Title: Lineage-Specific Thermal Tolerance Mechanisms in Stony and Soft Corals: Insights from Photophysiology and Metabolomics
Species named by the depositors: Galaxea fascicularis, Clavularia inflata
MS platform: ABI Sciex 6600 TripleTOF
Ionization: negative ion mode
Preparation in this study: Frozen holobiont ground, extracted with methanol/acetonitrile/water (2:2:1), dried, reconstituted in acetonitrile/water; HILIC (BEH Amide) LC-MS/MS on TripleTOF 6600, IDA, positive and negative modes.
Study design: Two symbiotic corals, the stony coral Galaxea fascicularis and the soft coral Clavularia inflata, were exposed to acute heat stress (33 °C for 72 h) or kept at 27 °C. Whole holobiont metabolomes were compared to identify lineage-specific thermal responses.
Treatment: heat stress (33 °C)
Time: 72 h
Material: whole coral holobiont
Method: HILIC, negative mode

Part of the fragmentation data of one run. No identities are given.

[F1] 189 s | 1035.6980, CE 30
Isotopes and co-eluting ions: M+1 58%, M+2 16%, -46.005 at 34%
<mz>554.346 540.364 480.309 466.329 961.669</mz>
<intensity>100 58 27 14 8</intensity>

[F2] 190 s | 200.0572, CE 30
<mz>40.021</mz>
<intensity>100</intensity>

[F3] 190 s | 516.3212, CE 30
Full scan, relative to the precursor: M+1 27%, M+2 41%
<mz>466.332</mz>
<intensity>100</intensity>

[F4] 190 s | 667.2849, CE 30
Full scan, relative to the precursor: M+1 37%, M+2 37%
<mz>587.285 631.312 466.336 569.276</mz>
<intensity>100 15 5 3</intensity>

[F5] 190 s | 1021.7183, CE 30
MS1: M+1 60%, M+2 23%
<mz>540.367 466.330 1021.727 947.691</mz>
<intensity>100 38 5 4</intensity>

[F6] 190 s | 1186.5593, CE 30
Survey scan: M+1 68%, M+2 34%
<mz>1186.572 939.517 540.367 921.519 921.489 246.043 1182.749 881.466</mz>
<intensity>100 7 2 1 1 1 1 1</intensity>

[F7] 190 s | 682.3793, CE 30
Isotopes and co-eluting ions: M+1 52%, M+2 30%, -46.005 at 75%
<mz>201.026 548.320 503.275</mz>
<intensity>100 10 4</intensity>

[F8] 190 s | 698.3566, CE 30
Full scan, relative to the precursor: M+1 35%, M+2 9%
<mz>217.004</mz>
<intensity>100</intensity>

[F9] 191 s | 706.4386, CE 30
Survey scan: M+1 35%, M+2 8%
<mz>632.403 544.314 584.378 347.260 325.208 365.269 646.436 185.153 632.425 225.075 345.259 600.386 413.303 413.271 587.349 542.599 363.258 632.519 218.103 265.185 363.238 600.366 337.278 239.166 236.110 236.120 646.294 555.308 403.264 59.016</mz>
<intensity>100 94 57 42 25 23 18 15 14 13 12 10 9 8 8 8 7 7 6 5 5 5 5 4 4 4 3 3 3 2</intensity>

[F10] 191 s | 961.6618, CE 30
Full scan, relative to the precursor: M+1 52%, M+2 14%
<mz>480.311 961.666 466.326</mz>
<intensity>100 24 3</intensity>

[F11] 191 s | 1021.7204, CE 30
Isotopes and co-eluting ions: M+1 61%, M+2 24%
<mz>540.369 466.333 947.687</mz>
<intensity>100 34 3</intensity>

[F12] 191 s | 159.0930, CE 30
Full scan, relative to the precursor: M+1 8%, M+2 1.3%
<mz>59.015 97.033 99.928 116.933 69.035</mz>
<intensity>100 35 27 19 7</intensity>

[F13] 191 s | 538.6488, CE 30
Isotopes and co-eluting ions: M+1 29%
<mz>464.316 255.230 375.225</mz>
<intensity>100 2 2</intensity>

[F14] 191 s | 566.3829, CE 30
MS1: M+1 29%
<mz>492.346</mz>
<intensity>100</intensity>

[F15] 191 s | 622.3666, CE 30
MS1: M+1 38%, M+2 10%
<mz>141.017 548.318 562.291 59.013 466.319 503.253 466.350 492.346</mz>
<intensity>100 20 19 8 6 4 4 3</intensity>

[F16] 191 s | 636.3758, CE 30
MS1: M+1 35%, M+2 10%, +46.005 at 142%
<mz>562.340 343.227 466.333 281.224 517.279 576.262 153.093 325.211</mz>
<intensity>100 26 8 6 5 3 3 3</intensity>

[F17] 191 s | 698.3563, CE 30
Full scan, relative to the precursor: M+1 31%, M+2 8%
<mz>217.003</mz>
<intensity>100</intensity>

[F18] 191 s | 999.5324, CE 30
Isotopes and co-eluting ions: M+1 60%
<mz>939.518 921.503 881.468 518.320 903.497 466.320 517.317</mz>
<intensity>100 67 30 9 9 3 2</intensity>

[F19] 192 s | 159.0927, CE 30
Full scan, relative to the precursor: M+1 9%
<mz>59.015 69.037 75.009 97.032</mz>
<intensity>100 64 51 47</intensity>

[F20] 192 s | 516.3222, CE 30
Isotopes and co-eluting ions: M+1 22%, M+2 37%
<mz>466.331</mz>
<intensity>100</intensity>

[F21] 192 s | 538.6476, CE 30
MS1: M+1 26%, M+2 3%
<mz>464.315 466.332 465.322</mz>
<intensity>100 11 3</intensity>

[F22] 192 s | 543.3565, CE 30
<mz>469.341 396.257 481.348 467.343 468.337 61.989 422.278 466.325 395.255 125.002 421.268 378.247</mz>
<intensity>100 27 18 18 17 15 12 8 7 6 3 2</intensity>

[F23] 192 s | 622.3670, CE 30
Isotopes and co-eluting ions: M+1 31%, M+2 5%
<mz>141.017 548.318 562.292 59.014 466.327 503.259 469.339 622.368 477.243 395.268</mz>
<intensity>100 32 24 13 10 9 7 3 3 2</intensity>

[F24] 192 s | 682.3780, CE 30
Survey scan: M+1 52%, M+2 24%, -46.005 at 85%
<mz>201.026 548.317</mz>
<intensity>100 19</intensity>

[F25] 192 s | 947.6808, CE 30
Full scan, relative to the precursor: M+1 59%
<mz>466.331 947.687</mz>
<intensity>100 31</intensity>

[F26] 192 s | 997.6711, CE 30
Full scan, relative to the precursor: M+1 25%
<mz>516.327 466.337 947.689 997.671</mz>
<intensity>100 43 22 3</intensity>

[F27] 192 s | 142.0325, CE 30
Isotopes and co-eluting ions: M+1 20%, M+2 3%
<mz>59.019 60.020</mz>
<intensity>100 60</intensity>

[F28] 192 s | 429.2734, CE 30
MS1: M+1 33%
<mz>399.260 130.089 399.284 115.089 195.150 385.243 59.013</mz>
<intensity>100 86 44 34 26 25 19</intensity>

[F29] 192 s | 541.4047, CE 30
<mz>467.334 466.332</mz>
<intensity>100 14</intensity>

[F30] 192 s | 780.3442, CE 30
<mz>467.332 466.326 706.305 217.002 377.233 535.232 706.325 299.012</mz>
<intensity>100 16 11 9 3 3 3 3</intensity>

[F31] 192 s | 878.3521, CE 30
<mz>631.303 587.280 397.256 396.264 395.260 631.334 168.065</mz>
<intensity>100 76 26 11 9 5 4</intensity>

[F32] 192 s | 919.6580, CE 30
<mz>438.296 919.658 452.279</mz>
<intensity>100 29 2</intensity>

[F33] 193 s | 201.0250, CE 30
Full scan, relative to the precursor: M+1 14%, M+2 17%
<mz>59.015</mz>
<intensity>100</intensity>

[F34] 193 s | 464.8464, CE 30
<mz>403.261 140.012 399.266 404.268 78.959 429.276 385.243 462.839 196.035</mz>
<intensity>100 58 36 36 31 30 21 9 6</intensity>

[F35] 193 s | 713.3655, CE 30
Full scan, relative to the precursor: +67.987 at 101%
<mz>466.333 168.069</mz>
<intensity>100 2</intensity>

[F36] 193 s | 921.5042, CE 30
<mz>921.505 903.493 439.299 885.474 438.301 440.301 797.398 875.471 466.330 888.452</mz>
<intensity>100 56 5 5 4 3 2 2 1 1</intensity>

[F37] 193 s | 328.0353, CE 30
<mz>242.188 70.030 148.006 152.069 222.029 168.072 116.069 120.009 224.022 114.970 201.071 286.175 150.056 61.990 58.028</mz>
<intensity>100 85 62 37 27 23 19 15 13 13 13 10 5 5 5</intensity>

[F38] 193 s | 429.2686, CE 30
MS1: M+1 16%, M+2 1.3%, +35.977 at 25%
<mz>399.263 385.242 130.088 129.093 205.045 399.298 138.049 399.242 168.062 242.192 385.269 185.165 367.274 138.059</mz>
<intensity>100 85 30 21 16 14 11 9 9 7 7 6 4 3</intensity>

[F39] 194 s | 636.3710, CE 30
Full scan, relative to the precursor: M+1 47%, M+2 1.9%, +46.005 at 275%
<mz>562.339 343.222 562.318 466.325 466.353 538.285 59.012 517.283 61.990 281.229 218.108 189.158 576.260</mz>
<intensity>100 71 49 12 9 7 7 7 5 5 3 3 2</intensity>

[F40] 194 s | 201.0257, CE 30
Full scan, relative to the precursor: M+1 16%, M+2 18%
<mz>59.014</mz>
<intensity>100</intensity>
